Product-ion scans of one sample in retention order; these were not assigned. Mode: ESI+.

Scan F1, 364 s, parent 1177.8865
```text
339.2691 <12%>;
340.2727 <3%>;
357.2799 <100%>;
358.2830 <49%>;
359.2860 <6%>;
375.2900 <33%>;
376.2933 <9%>;
393.3004 <4%>;
767.5829 <5%>;
768.5867 <3%>;
785.5931 <25%>;
786.5966 <14%>;
787.6000 <4%>
```

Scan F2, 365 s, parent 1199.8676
```text
413.2674 <2%>;
415.2827 <100%>;
416.2861 <26%>;
417.2888 <4%>;
433.2932 <13%>;
434.2965 <3%>;
807.5743 <18%>;
808.5782 <10%>;
809.5809 <3%>
```

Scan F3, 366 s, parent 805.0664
```text
357.2794 <28%>;
358.2826 <7%>;
413.2672 <26%>;
414.2701 <7%>;
415.2823 <100%>;
416.2857 <19%>;
417.2889 <2%>;
433.2930 <13%>;
434.2962 <3%>;
608.4198 <4%>;
608.9205 <4%>
```

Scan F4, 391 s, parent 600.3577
```text
559.3326 <31%>;
560.3337 <10%>;
577.3417 <100%>;
578.3449 <35%>;
579.3495 <10%>;
580.3515 <2%>;
595.3538 <37%>;
596.3522 <12%>;
597.3665 <2%>
```

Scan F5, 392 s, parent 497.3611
```text
109.1013 <8%>;
133.1012 <6%>;
135.1159 <10%>;
145.1020 <7%>;
161.1331 <8%>;
163.1483 <7%>;
175.1462 <8%>;
184.0735 <13%>;
189.1698 <9%>;
201.1667 <6%>;
227.1814 <9%>;
421.3427 <8%>;
457.3648 <9%>;
497.3603 <100%>
```

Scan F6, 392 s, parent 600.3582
```text
133.1015 <4%>;
287.1596 <4%>;
559.3312 <31%>;
560.3341 <16%>;
577.3428 <100%>;
578.3433 <35%>;
579.3467 <4%>;
595.3538 <52%>;
596.3575 <10%>;
597.3623 <5%>
```

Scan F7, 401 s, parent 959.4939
```text
169.0530 <5%>;
959.4946 <100%>
```

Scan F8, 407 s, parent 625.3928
```text
393.9699 <2%>;
415.9734 <2%>;
475.9935 <2%>;
477.9899 <5%>;
540.0064 <13%>;
541.0079 <3%>;
558.0190 <4%>;
622.0283 <100%>;
623.0314 <23%>;
625.3926 <7%>
```

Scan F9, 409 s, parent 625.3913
```text
393.9718 <4%>;
455.9882 <3%>;
475.9927 <2%>;
477.9884 <6%>;
540.0052 <13%>;
541.0085 <3%>;
558.0175 <4%>;
622.0291 <100%>;
623.0306 <25%>
```

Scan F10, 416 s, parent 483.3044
```text
89.0588 <9%>;
480.2940 <8%>;
480.7929 <13%>;
481.2637 <7%>;
483.3027 <100%>
```

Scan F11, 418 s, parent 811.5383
```text
177.1105 <1%>;
811.5366 <100%>
```

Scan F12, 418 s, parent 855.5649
```text
133.0854 <3%>;
855.5664 <100%>
```

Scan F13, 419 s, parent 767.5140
```text
767.3503 <1%>;
767.5145 <100%>
```

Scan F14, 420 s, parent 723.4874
```text
355.2648 <1%>;
723.4863 <100%>
```

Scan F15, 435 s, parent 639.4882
```text
283.2693 <3%>;
313.2782 <2%>;
321.2104 <25%>;
322.2156 <5%>;
339.2213 <82%>;
340.2241 <16%>;
341.2275 <2%>;
345.2392 <2%>;
357.2319 <100%>;
358.2356 <19%>;
375.2424 <38%>;
376.2505 <8%>;
639.4899 <24%>
```

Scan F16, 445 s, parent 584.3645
```text
543.3408 <23%>;
544.3384 <7%>;
558.0220 <4%>;
561.3477 <100%>;
562.3544 <27%>;
563.3522 <10%>;
564.3544 <4%>;
579.3535 <35%>;
580.3533 <5%>
```

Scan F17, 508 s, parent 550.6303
```text
80.9477 <3%>;
207.0316 <3%>;
223.0635 <21%>;
225.0421 <11%>;
266.9959 <5%>;
281.0504 <8%>;
285.0064 <8%>;
286.0162 <3%>;
298.3468 <5%>;
299.0636 <15%>;
355.0700 <29%>;
356.0690 <4%>;
371.1009 <5%>;
550.6276 <100%>
```

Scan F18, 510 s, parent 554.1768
```text
199.1325 <24%>;
207.0289 <13%>;
223.0648 <57%>;
225.0437 <40%>;
281.0531 <20%>;
285.0124 <31%>;
299.0604 <57%>;
311.2918 <22%>;
355.0702 <100%>;
356.0731 <28%>;
357.0685 <13%>;
550.6309 <30%>;
551.6313 <93%>;
552.6365 <25%>
```

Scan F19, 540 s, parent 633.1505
```text
80.9496 <4%>;
184.8944 <4%>;
223.0635 <12%>;
225.0435 <6%>;
283.2625 <11%>;
285.0074 <4%>;
301.0601 <6%>;
311.2931 <6%>;
355.0710 <9%>;
356.0710 <9%>;
357.0696 <18%>;
630.4048 <4%>;
633.1505 <100%>
```

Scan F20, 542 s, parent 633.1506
```text
223.0648 <7%>;
224.0622 <4%>;
225.0408 <4%>;
225.0614 <4%>;
285.0098 <4%>;
287.0114 <4%>;
299.0634 <6%>;
301.0600 <5%>;
355.0703 <6%>;
356.0721 <5%>;
357.0704 <16%>;
358.0706 <3%>;
361.0268 <5%>;
633.1510 <100%>
```

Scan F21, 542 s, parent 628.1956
```text
73.0474 <10%>;
223.0627 <38%>;
225.0441 <18%>;
266.9987 <15%>;
281.0484 <17%>;
285.0091 <30%>;
299.0637 <38%>;
300.0667 <11%>;
341.0183 <13%>;
355.0698 <100%>;
356.0693 <26%>;
357.0679 <19%>;
359.0299 <19%>;
371.1016 <18%>
```

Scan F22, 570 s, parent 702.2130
```text
223.0643 <34%>;
225.0422 <23%>;
266.9987 <11%>;
285.0095 <26%>;
297.0817 <15%>;
299.0628 <35%>;
355.0703 <100%>;
356.0692 <38%>;
357.0717 <18%>;
359.0285 <42%>;
360.0270 <14%>;
371.1019 <40%>;
372.0961 <16%>;
429.0894 <28%>
```

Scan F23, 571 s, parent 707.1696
```text
223.0644 <4%>;
224.0652 <3%>;
225.0620 <3%>;
281.0514 <2%>;
285.0086 <3%>;
300.0627 <3%>;
301.0614 <3%>;
343.0211 <3%>;
355.0706 <7%>;
356.0720 <8%>;
357.0675 <12%>;
361.0279 <4%>;
371.0995 <3%>;
707.1682 <100%>
```

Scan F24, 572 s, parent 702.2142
```text
223.0646 <48%>;
225.0441 <16%>;
266.9997 <14%>;
281.0515 <20%>;
285.0130 <27%>;
299.0624 <43%>;
341.0178 <20%>;
355.0706 <100%>;
356.0707 <31%>;
357.0674 <19%>;
359.0277 <39%>;
360.0304 <13%>;
371.1002 <23%>;
429.0907 <22%>
```

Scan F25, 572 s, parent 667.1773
```text
147.0671 <20%>;
149.0466 <25%>;
167.0567 <17%>;
221.0857 <23%>;
225.0418 <31%>;
239.0969 <26%>;
281.0506 <15%>;
311.2937 <98%>;
341.0157 <50%>;
355.0689 <41%>;
359.0278 <100%>;
360.0286 <31%>;
361.0275 <14%>;
429.0876 <32%>
```

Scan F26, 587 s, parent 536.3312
```text
253.0429 <31%>;
281.2944 <8%>;
282.2791 <100%>;
283.2823 <25%>;
299.3040 <20%>;
300.3069 <9%>;
309.1047 <78%>;
310.1092 <11%>;
327.1147 <6%>;
365.1683 <77%>;
366.1714 <19%>;
421.2329 <10%>;
499.2791 <34%>;
500.2721 <8%>
```

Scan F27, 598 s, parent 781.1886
```text
223.0641 <5%>;
281.0510 <4%>;
299.0630 <8%>;
300.0645 <5%>;
355.0690 <14%>;
356.0710 <10%>;
357.0670 <12%>;
359.0303 <4%>;
361.0273 <4%>;
371.1007 <5%>;
372.1038 <4%>;
373.0991 <5%>;
431.0856 <4%>;
781.1885 <100%>
```

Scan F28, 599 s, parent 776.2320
```text
223.0645 <30%>;
281.0505 <19%>;
285.0102 <22%>;
299.0618 <30%>;
341.0186 <14%>;
355.0699 <100%>;
356.0708 <33%>;
357.0689 <18%>;
359.0276 <28%>;
360.0301 <12%>;
371.1018 <27%>;
372.1029 <11%>;
429.0888 <26%>;
430.0906 <12%>
```

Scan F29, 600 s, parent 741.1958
```text
149.0455 <48%>;
167.0556 <25%>;
221.0823 <19%>;
225.0426 <17%>;
239.0947 <25%>;
281.0516 <57%>;
299.0614 <100%>;
300.0612 <21%>;
341.0171 <25%>;
344.9794 <18%>;
355.0730 <19%>;
359.0274 <52%>;
360.0291 <23%>;
415.0362 <32%>
```

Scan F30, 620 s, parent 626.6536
```text
190.9037 <17%>;
246.9235 <5%>;
267.9424 <5%>;
285.9490 <5%>;
355.0746 <14%>;
478.0035 <6%>;
478.9910 <10%>;
540.0109 <7%>;
541.0104 <17%>;
542.0121 <9%>;
623.0327 <100%>;
623.9732 <5%>;
624.0341 <81%>
```

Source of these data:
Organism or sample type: Acinonyx jubatus
Acquired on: maXis
Study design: Fecal metabolomes of captive cheetahs were profiled during a planned diet change, as part of a study of cheetah liver necrosis syndrome.
Method: C18 UHPLC, maXis Q-TOF, positive mode
Treatment: beef-only diet
Extract: 50% methanol
Material: feces
Study: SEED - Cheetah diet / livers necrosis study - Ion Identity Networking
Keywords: cheetah, liver, diet, food, fecal
